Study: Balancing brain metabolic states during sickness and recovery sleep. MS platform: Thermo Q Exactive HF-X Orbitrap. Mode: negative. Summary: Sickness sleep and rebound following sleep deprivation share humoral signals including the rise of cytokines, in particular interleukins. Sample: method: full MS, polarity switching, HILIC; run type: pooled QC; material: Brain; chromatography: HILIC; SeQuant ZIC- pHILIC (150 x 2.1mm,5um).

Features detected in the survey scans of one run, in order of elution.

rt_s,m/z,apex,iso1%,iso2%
34,174.041,2.6e6,-,-
34,73.029,2.2e6,-,-
34,78.959,3.9e5,-,-
35,135.945,7.8e5,-,-
36,115.076,4.6e6,-,-
36,121.029,3.9e6,-,-
41,157.123,4.2e6,-,-
41,85.029,1.0e6,-,-
42,93.034,3.6e6,-,-
42,87.045,3.5e6,-,-
43,219.175,3.0e6,-,-
48,101.061,4.1e6,-,-
48,128.035,3.8e6,-,-
49,89.024,1.6e6,-,-
49,123.021,4.4e5,-,-
50,91.022,4.3e6,-,-
50,101.061,4.3e6,-,-
52,121.029,4.3e6,-,-
52,157.123,4.2e6,-,-
52,93.034,3.7e6,-,-
52,135.945,8.2e5,4,-
52,76.970,4.1e5,-,-
54,107.036,6.6e5,-,-
54,132.057,4.8e5,-,-
54,163.062,3.4e5,-,-
54,148.051,3.1e5,-,-
54,121.052,3.1e5,-,-
57,123.021,4.7e5,-,-
58,121.029,4.0e6,-,-
58,89.024,1.7e6,-,-
64,93.034,3.7e6,-,-
64,138.019,3.5e6,-,-
65,112.051,1.1e6,-,-
67,128.035,3.8e6,-,-
67,87.045,3.7e6,-,-
67,143.108,3.3e6,-,-
67,129.092,2.6e6,-,-
68,123.021,4.3e5,-,-
69,106.041,4.5e6,-,-
69,145.052,3.0e5,-,-
74,473.282,2.7e6,30,-
74,865.503,6.8e5,55,-
74,489.277,5.0e5,29,-
75,534.984,4.6e6,14,-
75,157.123,4.5e6,-,-
75,87.045,3.6e6,-,-
75,506.989,3.1e6,13,-
75,442.993,2.6e6,12,-
75,513.275,1.9e6,24,-
75,421.226,1.2e6,32,-
75,309.174,9.0e5,16,-
75,412.983,8.5e5,-,-
75,353.200,6.3e5,-,-
75,283.110,6.2e5,-,-
75,279.163,5.9e5,24,-
75,353.215,5.6e5,-,-
75,183.010,4.4e5,-,-
75,81.297,4.2e5,-,-
75,77.793,4.1e5,-,-
75,878.498,3.7e5,75,-
75,397.226,3.6e5,-,-
75,121.052,3.6e5,-,-
75,81.298,3.4e5,-,-
75,307.195,3.3e5,-,-
75,334.225,3.1e5,-,-
75,410.237,3.0e5,-,-
76,333.256,4.5e6,17,-
76,219.175,3.3e6,-,-
76,885.551,1.2e6,55,-
76,786.529,7.9e5,51,-
76,883.535,7.0e5,50,-
76,323.168,6.6e5,-,-
76,832.514,4.7e5,62,-
76,309.153,4.6e5,-,-
76,291.200,4.5e5,-,-
76,882.529,4.4e5,-,-
76,277.184,3.8e5,-,-
76,77.794,3.8e5,-,-
77,305.248,2.3e6,16,-
77,416.761,1.3e6,53,-
77,857.519,7.8e5,41,-
77,788.545,5.8e5,39,-
77,467.314,5.2e5,37,-
77,810.530,4.6e5,57,-
77,362.237,4.4e5,-,-
77,369.301,4.1e5,37,-
77,295.227,4.0e5,-,-
77,760.513,3.7e5,-,-
77,337.184,3.5e5,-,-
77,392.761,3.1e5,-,-
77,321.243,3.0e5,-,-
78,93.034,3.7e6,-,-
78,75.809,1.7e6,-,-
78,75.810,1.6e6,-,-
78,331.264,1.4e6,36,-
78,255.224,1.2e6,23,-
78,509.288,1.1e6,33,-
78,555.272,1.0e6,33,-
78,255.200,9.6e5,14,-
78,309.280,7.9e5,-,-
78,329.248,7.8e5,-,-
78,267.233,7.5e5,-,-
78,546.320,6.1e5,38,-
78,307.264,5.7e5,-,-
78,70.313,4.5e5,-,-
78,70.314,3.9e5,-,-
78,76.060,3.8e5,-,-
78,531.273,3.8e5,-,-
78,76.061,3.3e5,-,-
78,295.137,3.2e5,-,-
78,518.288,3.1e5,-,-
78,249.153,2.9e5,-,-
79,270.207,4.3e6,16,-
79,101.061,4.3e6,-,-
79,253.217,3.2e6,16,6
79,241.217,1.8e6,21,-
79,255.225,1.4e6,20,-
79,301.217,8.0e5,-,-
79,447.134,6.7e5,-,-
79,256.192,3.8e5,-,-
79,319.227,3.2e5,-,-
79,277.217,3.0e5,-,-
79,265.139,2.9e5,-,-
81,790.540,2.1e6,45,-
81,248.080,1.6e6,28,-
81,774.545,1.1e6,52,27
81,269.212,7.7e5,24,88
81,213.186,7.4e5,-,-
81,303.274,6.8e5,-,-
81,750.545,6.0e5,58,-
81,738.508,5.1e5,-,-
81,311.223,3.4e5,-,-
81,313.238,3.3e5,-,-
82,277.181,2.3e6,16,-
82,762.508,2.3e6,39,-
82,746.514,2.2e6,47,-
82,766.540,1.7e6,50,-
82,772.529,9.9e5,48,-
82,764.525,9.2e5,60,-
82,748.530,7.4e5,68,-
82,788.524,6.8e5,67,-
82,74.991,6.1e5,-,-
82,726.545,5.5e5,61,-
82,165.036,4.0e5,-,-
82,700.528,3.6e5,-,-
82,716.524,3.1e5,-,-
83,347.210,4.2e6,43,-
83,271.228,8.3e5,-,-
83,299.202,6.1e5,-,-
83,77.271,5.4e5,-,-
83,241.072,3.6e5,-,-
83,502.294,3.2e5,-,-
84,697.292,3.2e6,40,-
84,711.423,1.3e6,63,-
84,132.057,6.7e5,-,-
84,92.025,6.2e5,-,-
84,120.057,4.8e5,-,-
84,91.030,4.6e5,-,-
84,315.254,4.2e5,-,-
84,693.412,4.2e5,-,-
84,77.272,3.5e5,-,-
84,521.082,3.4e5,-,-
84,148.052,3.2e5,-,-
85,171.139,3.2e6,15,-
85,298.046,2.5e6,-,-
85,150.009,2.1e6,-,-
85,447.064,1.0e6,-,-
85,92.022,1.0e6,-,-
85,74.991,1.0e6,-,-
85,339.327,8.3e5,-,-
85,255.267,8.0e5,-,-
85,91.957,7.5e5,-,-
85,241.039,7.0e5,-,-
85,722.513,5.3e5,-,-
85,385.118,4.9e5,-,-
85,213.150,4.7e5,-,-
85,269.139,4.5e5,-,-
85,93.972,4.4e5,-,-
85,78.270,4.1e5,-,-
85,78.271,3.9e5,-,-
85,282.995,3.2e5,-,-
85,593.122,3.1e5,-,-
85,351.218,3.0e5,-,-
86,311.295,3.3e6,24,-
86,283.224,3.2e6,-,-
86,299.026,2.7e6,-,-
86,283.300,2.3e6,-,-
86,373.045,2.1e6,27,18
86,312.098,1.5e6,-,-
86,283.293,1.0e6,-,-
86,301.015,5.0e5,-,-
86,173.118,4.5e5,-,-
86,459.008,4.4e5,-,-
86,227.022,4.2e5,-,-
86,731.405,4.2e5,-,-
86,389.076,3.8e5,-,-
86,299.186,3.5e5,-,-
86,249.150,3.0e5,-,-
87,257.240,2.4e6,-,-
87,821.575,2.1e6,-,-
